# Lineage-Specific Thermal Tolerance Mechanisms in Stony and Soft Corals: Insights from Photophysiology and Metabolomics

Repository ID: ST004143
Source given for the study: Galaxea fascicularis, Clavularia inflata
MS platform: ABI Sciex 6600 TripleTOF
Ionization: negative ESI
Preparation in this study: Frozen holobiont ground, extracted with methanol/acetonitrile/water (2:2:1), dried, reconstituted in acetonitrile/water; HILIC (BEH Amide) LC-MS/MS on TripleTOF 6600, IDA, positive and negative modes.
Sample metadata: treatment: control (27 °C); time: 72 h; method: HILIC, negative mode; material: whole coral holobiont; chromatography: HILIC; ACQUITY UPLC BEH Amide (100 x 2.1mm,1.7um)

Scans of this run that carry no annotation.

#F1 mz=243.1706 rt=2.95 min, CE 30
strong (>30%): 130.0869

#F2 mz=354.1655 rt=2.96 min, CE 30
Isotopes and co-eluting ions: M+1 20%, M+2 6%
strong (>30%): 171.0752 182.0755 87.9720
medium (5-30%): 167.0827 140.9757

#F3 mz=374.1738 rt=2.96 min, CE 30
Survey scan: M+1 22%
strong (>30%): 226.0875 88.0375 201.1279
medium (5-30%): 46.9958 88.0510

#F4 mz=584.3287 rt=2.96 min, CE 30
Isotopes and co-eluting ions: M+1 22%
strong (>30%): 315.2332 307.2635 548.2714 534.3502 532.3359
medium (5-30%): 534.3640 534.3259 546.3304 218.1022
weak (<5%): 524.2508 496.3260 309.2792 284.2617

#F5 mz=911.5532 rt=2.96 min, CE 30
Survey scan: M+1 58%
strong (>30%): 911.5613
weak (<5%): 329.2469 554.3217

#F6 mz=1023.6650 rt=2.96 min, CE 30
strong (>30%): 462.2946 1023.6597
medium (5-30%): 911.5655 911.5316
weak (<5%): 911.6129

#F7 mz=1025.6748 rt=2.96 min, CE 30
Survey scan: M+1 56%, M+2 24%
strong (>30%): 464.3114
medium (5-30%): 1025.6744
weak (<5%): 463.3034 989.5513 462.2973

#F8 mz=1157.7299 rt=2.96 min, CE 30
strong (>30%): 596.3333 546.3391
medium (5-30%): 1025.6757 1107.6842
weak (<5%): 464.3318 501.2668 464.3127 596.3924 596.5217 1025.5507

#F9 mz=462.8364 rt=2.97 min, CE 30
strong (>30%): 196.0365 140.0107
medium (5-30%): 265.2548 78.9589 401.2417 266.2579 140.9743 197.0387 402.2443
weak (<5%): 248.9770 427.2808 195.9774 142.9724 193.9771 301.9760 460.8471 402.2664 246.9796

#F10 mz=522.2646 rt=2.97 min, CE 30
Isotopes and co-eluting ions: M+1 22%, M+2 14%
strong (>30%): 464.3153
weak (<5%): 462.2982 196.0354 267.2670 197.9618 522.2716

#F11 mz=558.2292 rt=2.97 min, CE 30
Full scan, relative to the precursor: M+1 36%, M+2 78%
strong (>30%): 522.2563 283.2629 508.3387
weak (<5%): 520.2479 197.9581 497.1763 138.9230

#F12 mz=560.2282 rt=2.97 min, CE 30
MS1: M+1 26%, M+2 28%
strong (>30%): 524.2544 522.2575
medium (5-30%): 508.3375 283.2638 510.3433
weak (<5%): 474.3451 197.9576 199.9552 140.9159 560.2348 499.1687

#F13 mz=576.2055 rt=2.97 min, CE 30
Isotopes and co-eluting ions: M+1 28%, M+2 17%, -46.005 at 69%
strong (>30%): 540.2330 538.2379 526.2886 301.2129
medium (5-30%): 502.3839 515.1539 508.3371 524.2662 283.2616 257.2270 540.2640 457.3109 242.0804 156.8919 218.1043
weak (<5%): 271.9542 224.0686 215.9347

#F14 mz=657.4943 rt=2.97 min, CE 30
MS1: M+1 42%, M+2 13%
strong (>30%): 657.4972
weak (<5%): 140.0113

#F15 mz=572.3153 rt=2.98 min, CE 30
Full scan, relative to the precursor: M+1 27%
strong (>30%): 301.2152 520.3270
medium (5-30%): 257.2259 522.3380 536.2242 303.2236
weak (<5%): 218.1029 302.2167 236.1129 536.2915 475.2805

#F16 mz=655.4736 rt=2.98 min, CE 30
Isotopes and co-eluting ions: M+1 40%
strong (>30%): 655.4834
weak (<5%): 140.0145 653.4058 617.1797

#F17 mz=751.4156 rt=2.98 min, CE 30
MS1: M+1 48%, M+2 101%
strong (>30%): 715.4437 751.4136
weak (<5%): 713.4301 715.5084

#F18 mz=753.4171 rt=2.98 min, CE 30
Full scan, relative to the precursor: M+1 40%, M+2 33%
strong (>30%): 717.4430 753.4180 715.4394
weak (<5%): 751.4234 715.1765 199.9530 751.3870

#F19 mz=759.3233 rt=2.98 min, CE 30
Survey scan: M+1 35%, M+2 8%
strong (>30%): 759.3276
weak (<5%): 753.4210 756.8977 717.4362 717.4673 715.4610 717.4955

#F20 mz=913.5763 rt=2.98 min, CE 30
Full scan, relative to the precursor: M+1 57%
strong (>30%): 913.5823

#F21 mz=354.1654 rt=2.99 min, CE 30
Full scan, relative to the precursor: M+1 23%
strong (>30%): 171.0786 240.2408 128.0713 167.0816
medium (5-30%): 240.9004 251.1451 241.7891 241.0713 182.0832 114.0552 239.9934 123.9592 195.1058 156.1038 74.0265 242.8573 138.0922

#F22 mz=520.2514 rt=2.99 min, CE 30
strong (>30%): 462.2985 301.2154
medium (5-30%): 218.1019 468.3313 520.2440 236.1094 197.9738 257.2169
weak (<5%): 142.9679 252.9680 250.9772 203.1790 73.0303 140.9736 303.9717

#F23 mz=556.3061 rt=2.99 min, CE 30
strong (>30%): 520.2421 281.2449
medium (5-30%): 506.3135 287.2009
weak (<5%): 197.9563 506.3364 279.2290 243.2100 301.2101 495.1665 138.9204 331.2438 520.2958 284.2695 504.3648 504.3861 224.0760

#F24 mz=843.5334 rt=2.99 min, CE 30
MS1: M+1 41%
strong (>30%): 843.5359
weak (<5%): 536.3649 377.2461 303.2406 536.3871

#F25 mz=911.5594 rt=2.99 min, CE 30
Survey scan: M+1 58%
strong (>30%): 911.5636

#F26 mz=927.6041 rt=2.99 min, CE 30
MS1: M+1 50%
strong (>30%): 462.2944 911.5613 464.3117 927.6005
weak (<5%): 436.2763 911.6323 606.3282

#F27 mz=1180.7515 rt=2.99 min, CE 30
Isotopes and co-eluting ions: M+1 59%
strong (>30%): 1180.7537
medium (5-30%): 1144.7925 1144.7603
weak (<5%): 1176.9867 657.4921 464.3013

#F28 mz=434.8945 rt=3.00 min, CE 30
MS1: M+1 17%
strong (>30%): 362.8998

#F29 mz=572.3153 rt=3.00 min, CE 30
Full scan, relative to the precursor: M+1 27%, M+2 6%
strong (>30%): 520.3243 301.2155
medium (5-30%): 536.2226 522.3384 218.1039 522.3760
weak (<5%): 303.2312 475.2699 236.1164 257.2225 522.3175 302.2258 259.2305 173.0432 220.0983 522.3617 213.9319 303.2176

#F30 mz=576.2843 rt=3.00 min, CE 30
strong (>30%): 540.2382 538.2384 526.2935 301.2152
medium (5-30%): 257.2295 213.9339 269.9607 502.3701
weak (<5%): 253.9895 156.8959 215.9398 277.2128 526.2645 515.1478 154.8945 340.0695 215.9307 156.9086

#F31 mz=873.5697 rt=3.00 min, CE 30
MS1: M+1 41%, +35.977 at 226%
strong (>30%): 436.2805
medium (5-30%): 873.5782

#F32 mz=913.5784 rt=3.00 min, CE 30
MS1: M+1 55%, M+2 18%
strong (>30%): 913.5833

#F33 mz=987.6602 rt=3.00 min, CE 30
strong (>30%): 951.6098 464.3140
medium (5-30%): 949.5838 464.2975 436.2868
weak (<5%): 951.5410 436.2736

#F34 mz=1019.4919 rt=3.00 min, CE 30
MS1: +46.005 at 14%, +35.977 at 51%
strong (>30%): 1019.4936
medium (5-30%): 983.5217 981.5002
weak (<5%): 983.5540 981.5264 981.6046 971.5579 981.5416 958.4518

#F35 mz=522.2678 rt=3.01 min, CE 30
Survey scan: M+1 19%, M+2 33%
strong (>30%): 464.3139
medium (5-30%): 522.2610
weak (<5%): 253.2137 196.0318 472.3333 462.2953 464.3604 196.0439 472.2921 253.9828 138.9175 520.5990 283.2676 267.2686 462.8311 197.9572 403.2570

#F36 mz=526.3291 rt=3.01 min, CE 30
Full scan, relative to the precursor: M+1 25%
strong (>30%): 255.2315 474.3438
medium (5-30%): 476.3517 218.1012 476.3396 236.1119
weak (<5%): 472.8274 256.2329 285.2550 257.2247 301.2209 474.2978 429.2930 257.2433 329.2557 146.0853

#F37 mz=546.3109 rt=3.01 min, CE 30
strong (>30%): 510.2072 277.2151 494.3587 275.2024 496.3217
medium (5-30%): 494.3094 218.1013 213.9349 510.2460 464.3130 154.8982 494.2199 496.3623
weak (<5%): 72.9950 276.2014 140.9752 494.2341 193.9773

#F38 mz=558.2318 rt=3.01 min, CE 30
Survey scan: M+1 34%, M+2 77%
strong (>30%): 522.2571 508.3388
medium (5-30%): 283.2633 520.2418
weak (<5%): 197.9549 138.9188

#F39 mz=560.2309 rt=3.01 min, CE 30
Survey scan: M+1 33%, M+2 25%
strong (>30%): 524.2567 522.2541 508.3405
medium (5-30%): 283.2624 474.3436 510.3423
weak (<5%): 199.9543 255.2279 284.2653 138.9206 197.9583 499.1768

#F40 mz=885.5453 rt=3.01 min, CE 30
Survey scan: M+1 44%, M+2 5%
strong (>30%): 885.5493
weak (<5%): 524.2663 508.3568 882.7410

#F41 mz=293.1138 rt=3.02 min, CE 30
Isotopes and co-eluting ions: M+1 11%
strong (>30%): 221.1563 186.0535 138.0250

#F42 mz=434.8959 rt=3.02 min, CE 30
strong (>30%): 193.9665 248.9803 144.9694
medium (5-30%): 140.9785

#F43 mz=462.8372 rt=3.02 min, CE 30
strong (>30%): 196.0365 140.0117 265.2532
medium (5-30%): 78.9592 401.2458 266.2527 197.0393 402.2472
weak (<5%): 419.2552 152.9922

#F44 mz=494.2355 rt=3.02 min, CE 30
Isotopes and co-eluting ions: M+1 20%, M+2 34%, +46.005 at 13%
strong (>30%): 436.2792
medium (5-30%): 494.2393 275.2003 462.2957 463.3031 196.0398 197.9585
weak (<5%): 462.3180 138.9220 297.2784 140.0124 265.2547 154.9243 218.1058 375.2351

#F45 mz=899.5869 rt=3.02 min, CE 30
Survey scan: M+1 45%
strong (>30%): 462.2939 436.2772
medium (5-30%): 899.5781
weak (<5%): 536.3627 311.2872

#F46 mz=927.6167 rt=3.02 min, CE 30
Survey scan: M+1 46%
strong (>30%): 462.2959 464.3112
weak (<5%): 927.6178 463.2856 436.2863 437.2717 437.2885

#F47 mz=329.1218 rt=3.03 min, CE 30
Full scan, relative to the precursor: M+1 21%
strong (>30%): 156.0063 174.0185 113.9970 99.0075 221.1562 205.1192 181.1234 89.9713 142.9657
medium (5-30%): 167.1008 147.0244

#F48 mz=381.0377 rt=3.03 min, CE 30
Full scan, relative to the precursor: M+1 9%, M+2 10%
strong (>30%): 101.0175 129.0144 173.0003 97.0280 252.9674 139.0110
medium (5-30%): 318.8885 44.0144 142.9683 105.0020 147.0113 131.0181 59.0140
weak (<5%): 72.9753 57.9762 41.9977

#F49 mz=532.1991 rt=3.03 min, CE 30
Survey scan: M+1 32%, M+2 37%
strong (>30%): 496.2269 255.2324 494.2250 480.3070
medium (5-30%): 482.3123
weak (<5%): 199.9516 197.9575 140.9147 257.2392 256.2315 474.3353 253.9833 255.9840 492.6624 138.9227 471.1460

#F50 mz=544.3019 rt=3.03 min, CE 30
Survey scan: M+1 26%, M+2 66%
strong (>30%): 275.1996 494.3572
medium (5-30%): 508.2454
weak (<5%): 218.1016 236.1127 231.2081 449.2560 492.7761 492.3434 496.2186 197.9506

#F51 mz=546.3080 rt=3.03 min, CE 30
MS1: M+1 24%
strong (>30%): 510.2107 275.1995 494.3631
medium (5-30%): 277.2177 494.3098 496.3226 218.1032 508.2415 496.3678 213.9310 154.8978 485.1234
weak (<5%): 449.2512 510.2791 269.9645 236.1097 276.2007 231.2075

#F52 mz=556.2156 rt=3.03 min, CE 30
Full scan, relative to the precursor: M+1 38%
strong (>30%): 520.2429
medium (5-30%): 506.3240 281.2491
weak (<5%): 197.9545 331.2519 279.2286 482.3173 518.5934 138.9177 518.2531

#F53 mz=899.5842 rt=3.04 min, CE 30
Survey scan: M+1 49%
strong (>30%): 462.2991 436.2832
medium (5-30%): 838.5613
weak (<5%): 838.5369

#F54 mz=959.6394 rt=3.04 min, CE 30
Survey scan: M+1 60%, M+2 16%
strong (>30%): 436.2812 959.6455
weak (<5%): 464.3049 923.5754 923.5491 921.5765

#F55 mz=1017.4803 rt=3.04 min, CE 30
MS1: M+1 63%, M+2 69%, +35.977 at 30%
strong (>30%): 1017.4884
medium (5-30%): 981.5161
weak (<5%): 494.2432 979.5115 959.6483 436.2797 973.5258 959.5043 494.2243 959.4869 923.5729 959.5716 937.5903 508.3564 436.2932

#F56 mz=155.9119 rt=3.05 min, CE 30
strong (>30%): 61.9896

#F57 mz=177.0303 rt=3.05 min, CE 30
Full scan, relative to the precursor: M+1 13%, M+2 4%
strong (>30%): 73.0296 64.0173
medium (5-30%): 71.0143 59.0162

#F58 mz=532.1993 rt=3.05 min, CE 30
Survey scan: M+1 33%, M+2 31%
strong (>30%): 496.2269 494.2304
medium (5-30%): 480.3073 255.2308
weak (<5%): 199.9554 482.3163 197.9560 140.9167 138.9203 256.2345

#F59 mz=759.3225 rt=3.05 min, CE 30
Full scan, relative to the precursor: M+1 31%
strong (>30%): 759.3250
weak (<5%): 699.4453

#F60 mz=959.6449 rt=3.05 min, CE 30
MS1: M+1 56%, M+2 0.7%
strong (>30%): 436.2825 959.6490
weak (<5%): 464.3047 923.5744

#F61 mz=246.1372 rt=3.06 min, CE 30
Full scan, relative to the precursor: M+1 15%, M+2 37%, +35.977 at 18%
strong (>30%): 113.0091

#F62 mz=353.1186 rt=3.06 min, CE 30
strong (>30%): 219.1114 163.0395 141.0684 113.0173 59.0134
medium (5-30%): 119.0519 61.9903

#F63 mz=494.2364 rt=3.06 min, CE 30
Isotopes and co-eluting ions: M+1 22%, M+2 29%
strong (>30%): 436.2823
medium (5-30%): 494.2339
weak (<5%): 196.0376 197.9522 138.9173 458.2638 434.9138 433.1801 436.3379 140.0115 375.2253 275.2015

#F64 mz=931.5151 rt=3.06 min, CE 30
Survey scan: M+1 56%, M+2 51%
strong (>30%): 436.2812 931.5164 895.5474
weak (<5%): 434.9109

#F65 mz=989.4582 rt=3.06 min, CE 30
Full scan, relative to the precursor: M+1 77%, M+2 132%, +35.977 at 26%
strong (>30%): 989.4679 953.4936
weak (<5%): 928.4119 436.2840 953.5961

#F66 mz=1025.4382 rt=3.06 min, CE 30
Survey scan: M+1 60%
strong (>30%): 989.4633
medium (5-30%): 953.4846
weak (<5%): 1025.4305 975.5372 530.2181 989.5589 530.1895

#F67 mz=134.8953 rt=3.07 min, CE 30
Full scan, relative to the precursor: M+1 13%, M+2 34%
strong (>30%): 99.9274 134.8986
medium (5-30%): 97.9341
weak (<5%): 92.0280

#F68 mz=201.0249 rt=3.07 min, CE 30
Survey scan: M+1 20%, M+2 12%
strong (>30%): 59.0144

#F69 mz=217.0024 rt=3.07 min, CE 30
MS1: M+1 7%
strong (>30%): 59.0143
medium (5-30%): 156.9809
weak (<5%): 112.9902 129.0276

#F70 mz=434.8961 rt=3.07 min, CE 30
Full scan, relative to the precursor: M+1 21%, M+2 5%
strong (>30%): 152.9965 140.0087 197.0292 399.2658 196.0353 59.0161
medium (5-30%): 61.9920 238.2202

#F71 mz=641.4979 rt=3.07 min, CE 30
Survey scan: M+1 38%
strong (>30%): 641.5007
weak (<5%): 124.0161 522.3850 639.4562

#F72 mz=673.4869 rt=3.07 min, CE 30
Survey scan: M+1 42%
strong (>30%): 673.4904
weak (<5%): 641.5012 641.4789 140.0139

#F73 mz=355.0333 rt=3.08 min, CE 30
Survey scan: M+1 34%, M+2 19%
strong (>30%): 213.0272 71.0133 201.0244
medium (5-30%): 59.0154

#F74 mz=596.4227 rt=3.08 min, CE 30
strong (>30%): 522.3917
weak (<5%): 510.3457 508.3299
